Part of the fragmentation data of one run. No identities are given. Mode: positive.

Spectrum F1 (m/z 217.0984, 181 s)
97.987=0.55,99.085=0.70,136.926=0.77,140.952=0.80,152.039=1.00,157.088=0.62,160.043=0.80,182.997=0.52,183.026=0.60,192.989=0.85

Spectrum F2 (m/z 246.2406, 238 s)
106.083=0.13,142.053=0.07,144.985=0.08,146.072=0.11,161.989=0.07,183.024=0.09,186.061=0.12,207.095=0.07,208.024=0.08,246.244=1.00

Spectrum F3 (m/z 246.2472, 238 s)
123.083=0.50,136.924=1.00,136.958=0.48,153.090=0.48,159.068=0.61,190.021=0.61,212.067=0.61,216.047=0.63,227.151=0.80,233.076=0.57

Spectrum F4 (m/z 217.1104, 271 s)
84.960=0.65,100.993=0.81,106.023=0.76,136.113=0.70,157.036=0.70,168.074=0.68,183.010=0.73,183.107=1.00,185.084=0.78,195.031=0.81

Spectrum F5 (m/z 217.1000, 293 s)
99.045=0.72,120.998=1.00,151.005=0.83,163.998=0.67,175.056=0.81,176.989=0.89,183.025=1.00,192.052=0.75,193.003=0.72,193.067=0.86

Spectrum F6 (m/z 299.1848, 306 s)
95.080=0.08,175.167=0.13,210.051=0.08,213.029=0.10,226.057=0.10,247.008=0.08,257.240=0.10,265.036=0.11,297.240=0.09,299.181=1.00

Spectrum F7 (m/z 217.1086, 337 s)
97.991=0.07,122.994=0.05,125.001=0.10,136.931=0.06,149.014=0.05,194.005=0.05,213.023=0.13,215.092=0.05,217.107=1.00

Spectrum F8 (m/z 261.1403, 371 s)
156.001=0.74,156.981=0.50,180.905=1.00,203.020=0.53

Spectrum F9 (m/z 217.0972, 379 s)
88.951=0.64,149.009=0.71,193.008=0.82,194.999=0.79,207.057=1.00

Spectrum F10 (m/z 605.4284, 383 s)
149.054=0.11,363.037=0.10,407.007=0.13,421.885=0.08,426.160=0.08,445.732=0.12,520.924=0.11,547.938=0.10,603.470=0.10,605.425=1.00

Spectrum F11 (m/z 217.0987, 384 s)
146.999=0.44,151.939=0.44,165.004=0.35,171.035=0.40,174.958=1.00,199.059=0.33,199.110=0.67

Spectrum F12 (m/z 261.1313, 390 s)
157.080=0.10,159.109=0.05,192.988=0.05,223.053=0.04,235.042=0.04,261.132=1.00

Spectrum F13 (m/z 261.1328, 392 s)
111.081=0.07,160.948=0.05,173.010=0.05,175.095=0.07,197.024=0.07,237.976=0.07,248.105=0.07,251.147=0.06,259.084=0.04,261.129=1.00

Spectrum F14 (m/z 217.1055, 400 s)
101.059=0.06,152.982=0.04,156.116=0.08,183.018=0.12,192.997=0.05,217.106=1.00

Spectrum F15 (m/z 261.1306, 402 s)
109.074=0.09,135.120=0.09,176.939=0.05,181.119=0.12,247.086=0.08,261.130=1.00

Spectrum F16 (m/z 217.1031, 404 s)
171.940=0.05,174.094=0.04,174.961=0.04,193.007=0.05,195.029=0.09,196.020=0.08,217.107=1.00

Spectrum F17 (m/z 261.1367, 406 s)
219.094=1.00,220.836=0.53

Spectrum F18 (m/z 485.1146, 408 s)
159.084=0.04,265.167=0.05,394.754=0.05,405.685=0.04,436.873=0.05,437.201=0.04,449.225=0.04,467.695=0.05,483.280=0.05,485.116=1.00

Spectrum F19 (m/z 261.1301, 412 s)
141.164=0.08,187.109=0.06,189.150=0.06,199.024=0.04,259.270=0.07,261.131=1.00

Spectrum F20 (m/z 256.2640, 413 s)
125.093=0.09,154.926=0.07,195.135=0.13,205.016=0.08,214.215=0.07,221.068=0.07,239.090=0.05,239.149=0.05,245.063=0.07,256.266=1.00

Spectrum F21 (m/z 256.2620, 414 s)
86.095=0.56,120.987=0.49,174.078=1.00,191.176=0.62,227.011=0.62,239.024=0.67,250.025=0.49

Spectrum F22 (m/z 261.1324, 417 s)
74.932=0.03,80.948=0.04,129.021=0.04,131.975=0.04,163.114=0.03,167.151=0.04,213.969=0.04,259.168=0.05,261.132=1.00

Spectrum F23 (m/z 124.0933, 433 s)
116.971=1.00

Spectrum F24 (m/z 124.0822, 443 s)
83.057=1.00

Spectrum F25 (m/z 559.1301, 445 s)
225.045=0.05,225.062=0.05,269.141=0.04,355.060=0.04,357.066=0.04,371.112=0.05,373.097=0.05,506.965=0.04,557.291=0.04,559.133=1.00

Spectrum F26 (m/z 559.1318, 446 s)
142.032=0.03,267.012=0.02,302.059=0.03,309.283=0.03,357.057=0.02,372.100=0.03,373.104=0.04,411.181=0.02,447.118=0.03,559.129=1.00

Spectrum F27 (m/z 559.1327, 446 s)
223.059=0.03,225.069=0.04,315.962=0.03,356.071=0.03,357.077=0.02,373.097=0.05,511.019=0.03,521.339=0.03,557.405=0.03,559.131=1.00

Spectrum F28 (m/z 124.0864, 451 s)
123.082=0.10,123.097=0.11,123.968=0.05,124.086=1.00

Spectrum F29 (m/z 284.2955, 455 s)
109.097=0.08,123.040=0.06,133.085=0.14,165.070=0.10,178.110=0.08,223.134=0.07,225.019=0.07,243.134=0.06,265.175=0.10,284.297=1.00

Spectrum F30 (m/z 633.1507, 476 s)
159.025=0.09,225.045=0.08,282.935=0.08,341.272=0.11,373.078=0.11,447.122=0.12,598.393=0.08,631.355=0.28,631.418=0.12,633.151=1.00

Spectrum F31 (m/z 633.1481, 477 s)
223.076=0.04,283.058=0.04,355.066=0.06,371.099=0.04,372.095=0.07,373.099=0.07,461.300=0.04,631.360=0.12,631.441=0.07,633.150=1.00

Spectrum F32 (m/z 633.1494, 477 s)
137.104=0.04,223.062=0.03,225.062=0.03,355.068=0.03,371.098=0.07,372.112=0.05,373.098=0.04,631.367=0.07,631.424=0.05,633.150=1.00

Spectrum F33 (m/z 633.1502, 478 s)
117.090=0.05,223.061=0.06,357.065=0.05,371.099=0.04,372.106=0.05,373.104=0.10,447.122=0.05,631.347=0.10,631.412=0.05,633.150=1.00

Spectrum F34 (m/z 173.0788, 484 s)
171.984=0.05,172.084=0.10,173.078=1.00

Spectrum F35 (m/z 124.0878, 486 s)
84.052=0.02,102.955=0.02,124.086=1.00

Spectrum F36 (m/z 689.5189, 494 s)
192.976=0.08,217.107=0.08,275.149=0.08,352.820=0.08,589.394=0.08,639.413=0.07,640.894=0.09,668.191=0.10,687.425=0.13,689.524=1.00

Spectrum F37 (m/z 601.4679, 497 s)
144.081=0.08,178.060=0.08,231.017=0.09,305.132=0.09,438.292=0.08,487.327=0.11,573.429=0.10,573.874=0.10,599.447=0.09,601.468=1.00

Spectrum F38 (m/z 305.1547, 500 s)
199.075=0.05,303.145=0.10,305.155=1.00

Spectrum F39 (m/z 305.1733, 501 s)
159.060=0.84,162.906=0.84,188.109=0.61,220.886=1.00,262.179=0.74,263.828=0.65

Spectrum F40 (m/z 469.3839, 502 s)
217.934=0.11,219.011=0.07,352.874=0.09,353.126=0.06,425.773=0.07,433.143=0.08,466.530=0.12,467.344=0.10,467.562=0.07,469.382=1.00

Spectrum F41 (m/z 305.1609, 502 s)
161.094=0.03,162.904=0.10,203.024=0.04,206.969=0.04,305.157=1.00

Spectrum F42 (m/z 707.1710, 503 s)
279.196=0.08,301.086=0.08,343.893=0.10,357.060=0.11,373.098=0.12,431.095=0.12,551.351=0.08,704.637=0.09,705.577=0.10,707.171=1.00

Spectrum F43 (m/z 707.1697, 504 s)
179.124=0.04,225.042=0.06,225.064=0.04,287.006=0.06,355.066=0.04,371.106=0.05,395.738=0.04,446.113=0.06,704.476=0.04,707.169=1.00

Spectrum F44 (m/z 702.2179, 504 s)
137.115=0.28,197.149=0.33,225.042=0.74,268.993=0.27,297.088=0.28,299.064=0.64,301.067=0.31,361.043=0.29,371.101=1.00,445.119=0.45

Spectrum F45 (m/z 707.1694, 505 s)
145.108=0.04,226.042=0.06,287.009=0.05,300.067=0.05,355.064=0.09,371.103=0.08,372.100=0.09,514.383=0.04,703.721=0.05,707.167=1.00

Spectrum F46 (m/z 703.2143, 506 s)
121.100=0.55,210.015=0.53,225.053=0.55,285.011=0.63,299.062=1.00,355.074=0.96,371.106=0.99,372.094=0.58,374.073=0.53,445.116=0.61

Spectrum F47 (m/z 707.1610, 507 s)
108.087=0.72,227.052=0.91,253.839=0.80,259.140=0.87,285.186=0.61,301.051=0.61,357.086=0.74,398.784=0.91,447.114=1.00,485.997=0.80

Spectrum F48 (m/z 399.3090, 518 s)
116.106=0.07,121.107=0.11,149.121=0.08,172.056=0.07,249.077=0.09,341.192=0.07,377.995=0.09,397.279=0.15,397.331=0.08,399.307=1.00

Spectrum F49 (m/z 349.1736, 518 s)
98.984=1.00,111.062=0.84,173.131=0.90,190.903=0.77,291.267=0.84,301.165=0.87,325.010=0.52

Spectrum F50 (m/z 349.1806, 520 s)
98.986=0.07,175.115=0.09,199.963=0.05,209.073=0.05,213.034=0.05,267.266=0.06,311.316=0.04,331.098=0.06,349.181=1.00

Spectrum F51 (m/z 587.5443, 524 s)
99.080=0.08,249.023=0.08,281.132=0.08,285.941=0.08,290.960=0.08,321.241=0.07,326.046=0.07,416.779=0.08,585.500=0.11,587.550=1.00

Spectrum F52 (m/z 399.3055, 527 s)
80.949=0.08,202.115=0.08,321.209=0.08,326.996=0.07,368.005=0.16,368.989=0.08,377.007=0.09,378.003=0.10,388.007=0.08,399.306=1.00

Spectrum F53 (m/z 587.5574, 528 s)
185.117=0.05,207.100=0.09,237.071=0.06,309.160=0.06,327.229=0.05,357.710=0.06,398.288=0.06,416.959=0.05,431.348=0.06,587.549=1.00

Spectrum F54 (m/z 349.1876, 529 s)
98.984=1.00,190.904=0.72,196.088=0.59,247.139=0.69,291.258=0.72,344.916=0.78,347.170=0.66

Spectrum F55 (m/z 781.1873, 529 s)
176.118=0.08,223.064=0.09,280.861=0.06,284.819=0.07,300.058=0.09,351.921=0.10,467.304=0.09,554.857=0.07,777.864=0.08,781.187=1.00

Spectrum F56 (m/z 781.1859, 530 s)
101.099=0.09,117.092=0.08,273.196=0.12,299.053=0.10,372.101=0.12,373.109=0.07,390.117=0.07,430.089=0.07,446.127=0.07,781.188=1.00

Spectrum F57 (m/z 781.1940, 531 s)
117.090=0.21,184.076=0.10,306.210=0.11,357.059=0.11,371.119=0.09,421.954=0.12,447.121=0.12,621.422=0.11,762.018=0.11,781.191=1.00

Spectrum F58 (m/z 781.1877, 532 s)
117.090=0.09,158.106=0.11,175.133=0.09,233.176=0.10,284.813=0.16,364.928=0.09,371.109=0.11,373.101=0.16,438.803=0.11,781.186=1.00

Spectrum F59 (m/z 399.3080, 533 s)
114.092=0.08,121.064=0.08,203.051=0.12,228.914=0.09,295.142=0.10,309.237=0.06,327.151=0.07,351.214=0.07,397.337=0.11,399.304=1.00

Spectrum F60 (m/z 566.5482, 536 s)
281.292=0.14,282.280=0.98,283.280=0.12,285.214=0.06,299.306=0.30,310.311=1.00,311.313=0.19,327.335=0.16,397.185=0.05,563.377=0.05

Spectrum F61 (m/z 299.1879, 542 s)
111.040=0.10,115.056=0.09,184.889=0.06,224.083=0.07,245.239=0.08,266.008=0.11,280.118=0.06,283.177=0.12,297.126=0.09,299.185=1.00

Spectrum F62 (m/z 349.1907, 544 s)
129.066=0.34,133.078=0.44,149.133=0.47,305.975=0.64,306.913=0.39,347.176=1.00,347.253=0.31

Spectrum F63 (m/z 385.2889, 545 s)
80.945=0.04,237.061=0.04,300.084=0.05,325.228=0.05,338.337=0.07,351.233=0.07,357.155=0.05,383.280=0.04,385.292=1.00

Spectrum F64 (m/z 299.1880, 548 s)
123.111=0.06,126.064=0.12,256.019=0.05,284.117=0.07,299.184=1.00

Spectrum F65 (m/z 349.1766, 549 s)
164.928=0.58,209.085=0.82,256.100=0.88,347.172=0.79,347.213=1.00

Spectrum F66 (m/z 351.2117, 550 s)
135.116=0.08,165.093=0.09,184.063=0.09,193.085=0.07,239.151=0.07,278.136=0.07,333.192=0.08,349.116=0.12,349.183=1.00,349.243=0.08

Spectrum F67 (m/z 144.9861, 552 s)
89.077=0.10,121.966=1.00,123.964=0.12,131.959=0.26,132.975=0.05,135.969=0.06,144.986=0.20

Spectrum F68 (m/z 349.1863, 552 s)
133.085=0.05,179.024=0.10,181.862=0.05,188.089=0.08,205.117=0.05,291.159=0.06,301.070=0.05,347.115=0.06,347.256=0.05,349.186=1.00

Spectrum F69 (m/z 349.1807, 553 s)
158.019=0.04,166.068=0.04,213.051=0.03,237.121=0.03,245.211=0.04,304.132=0.04,347.154=0.04,347.172=0.05,347.204=0.06,349.184=1.00

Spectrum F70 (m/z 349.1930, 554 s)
289.048=0.59,293.123=0.66,329.331=0.83,346.152=1.00,347.231=0.76

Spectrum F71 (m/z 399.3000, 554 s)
87.024=0.82,115.964=0.62,121.097=0.65,203.055=1.00,231.134=0.88,235.168=0.71,323.261=0.68,375.204=0.68,397.265=0.76,397.319=0.68

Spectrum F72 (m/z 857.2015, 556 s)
137.106=0.11,233.173=0.13,247.831=0.11,459.799=0.14,525.371=0.13,803.214=0.18,804.542=0.12,855.198=1.00,855.630=0.14,857.196=0.60

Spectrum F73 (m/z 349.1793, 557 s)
144.079=0.02,165.126=0.03,171.010=0.03,203.068=0.05,214.059=0.03,233.082=0.02,249.142=0.04,347.175=0.06,347.211=0.03,349.182=1.00

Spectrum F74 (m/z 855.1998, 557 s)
355.126=0.15,373.107=0.15,374.078=0.14,803.210=0.21,851.584=0.16,851.925=0.65,852.245=0.46,852.590=0.20,853.238=0.24,855.209=1.00

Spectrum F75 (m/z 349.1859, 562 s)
149.111=0.03,192.105=0.03,233.075=0.02,277.181=0.02,307.030=0.02,315.199=0.03,333.210=0.02,335.186=0.04,347.180=0.07,349.186=1.00

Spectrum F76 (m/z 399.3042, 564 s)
139.078=0.07,141.128=0.07,173.080=0.07,228.905=0.06,259.116=0.06,375.959=0.08,397.213=0.07,397.296=0.08,397.362=0.06,399.305=1.00

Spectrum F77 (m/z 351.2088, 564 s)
137.100=0.05,173.079=0.08,307.161=0.05,331.173=0.04,349.185=1.00

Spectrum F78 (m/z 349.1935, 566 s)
110.073=0.41,196.129=0.40,198.125=0.44,205.126=0.32,211.098=0.44,239.115=0.33,251.125=0.29,261.130=0.59,277.128=0.40,347.175=1.00

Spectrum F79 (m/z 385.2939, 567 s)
115.967=0.09,176.100=0.08,224.092=0.06,361.827=0.08,371.321=0.06,381.810=0.08,383.200=0.11,383.272=0.06,383.689=0.07,385.292=1.00

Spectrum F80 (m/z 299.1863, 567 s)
82.076=0.07,153.093=0.07,164.086=0.07,186.917=0.07,231.064=0.07,249.075=0.07,262.115=0.07,280.231=0.10,297.130=0.13,299.188=1.00

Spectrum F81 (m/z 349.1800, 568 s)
89.060=0.04,121.027=0.03,144.952=0.03,151.095=0.03,264.148=0.03,283.158=0.03,293.131=0.03,347.146=0.03,347.205=0.03,349.184=1.00

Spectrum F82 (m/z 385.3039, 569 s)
80.949=0.42,101.062=0.44,115.962=0.41,171.119=0.39,181.089=0.30,316.085=0.33,340.157=0.41,345.234=0.39,383.214=0.33,383.276=1.00

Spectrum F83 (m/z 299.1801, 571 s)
169.104=0.05,217.885=0.08,221.107=0.07,233.900=0.08,253.174=0.07,254.034=0.07,268.065=0.07,297.177=0.13,299.183=1.00

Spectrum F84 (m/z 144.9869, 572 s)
90.934=0.07,103.957=0.07,121.965=1.00,123.960=0.10,131.962=0.47,133.975=0.05

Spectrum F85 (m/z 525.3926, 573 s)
135.079=0.17,171.011=0.09,177.112=0.10,190.901=0.81,295.153=0.09,341.156=0.09,361.106=0.15,517.764=0.09,522.580=0.12,525.387=1.00

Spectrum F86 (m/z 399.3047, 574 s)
166.091=0.03,190.904=0.10,230.140=0.04,267.121=0.03,316.979=0.04,338.024=0.03,357.993=0.04,378.000=0.14,397.274=0.04,399.306=1.00

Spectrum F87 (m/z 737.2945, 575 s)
117.091=0.15,175.136=0.11,325.877=0.12,421.268=0.11,457.277=0.11,569.382=1.00,570.380=0.44,681.720=0.12,692.473=0.11,703.062=0.11

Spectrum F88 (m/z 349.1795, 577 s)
153.025=0.03,193.885=0.02,271.918=0.02,272.891=0.03,293.048=0.03,311.014=0.03,347.117=0.02,347.185=0.06,349.184=1.00

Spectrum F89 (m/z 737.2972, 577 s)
79.066=0.11,291.223=0.14,363.907=0.12,381.745=0.14,569.378=1.00,570.384=0.21,610.076=0.11,664.119=0.10,706.921=0.11,733.240=0.11

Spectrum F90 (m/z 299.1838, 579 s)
112.111=0.07,195.103=0.08,201.138=0.07,213.060=0.07,239.147=0.10,253.176=0.11,256.945=0.08,284.075=0.10,297.177=0.11,299.181=1.00

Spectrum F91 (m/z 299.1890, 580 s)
86.105=0.58,115.967=0.44,179.109=0.44,243.119=0.37,253.129=1.00,279.231=0.44,297.128=0.42

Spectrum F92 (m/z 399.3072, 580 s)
124.095=0.07,126.968=0.06,147.097=0.06,184.893=0.07,194.987=0.06,350.955=0.07,360.993=0.07,367.996=0.10,397.292=0.15,399.307=1.00

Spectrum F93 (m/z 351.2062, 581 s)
95.076=0.06,149.097=0.03,190.901=0.04,226.998=0.03,228.122=0.06,239.097=0.04,249.102=0.05,282.106=0.03,349.183=1.00,349.260=0.03

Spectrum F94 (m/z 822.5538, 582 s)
87.083=0.11,99.084=0.12,177.129=0.15,336.731=0.12,349.270=0.11,365.149=0.12,410.973=0.12,464.854=0.13,818.921=0.12,822.566=1.00

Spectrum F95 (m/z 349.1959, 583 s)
117.955=0.74,177.092=0.65,195.019=0.65,197.089=1.00,259.006=0.61,291.232=0.84,310.140=0.77,333.164=0.68,347.175=0.84

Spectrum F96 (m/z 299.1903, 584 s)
90.977=0.63,111.044=0.78,129.985=0.82,130.991=0.70,209.087=0.93,222.081=0.70,223.130=0.59,253.182=1.00

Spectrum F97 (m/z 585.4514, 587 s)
158.998=0.03,190.900=0.04,247.017=0.02,248.859=0.03,265.107=0.02,385.274=0.03,395.247=0.03,430.753=0.02,530.399=0.02,585.448=1.00

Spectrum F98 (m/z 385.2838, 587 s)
139.077=0.30,197.080=0.19,228.961=0.19,283.090=0.27,304.981=0.19,338.334=0.37,383.174=0.29,383.241=0.23,383.273=1.00,383.309=0.42

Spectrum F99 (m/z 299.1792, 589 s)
193.070=0.05,210.079=0.05,240.899=0.05,253.063=0.13,254.180=0.10,297.133=0.06,299.181=1.00

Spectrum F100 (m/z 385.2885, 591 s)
117.954=0.07,123.047=0.21,177.136=0.09,195.093=0.08,216.922=0.08,325.162=0.10,383.129=0.08,383.241=0.11,383.276=0.11,385.290=1.00

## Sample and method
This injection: blank or medium control
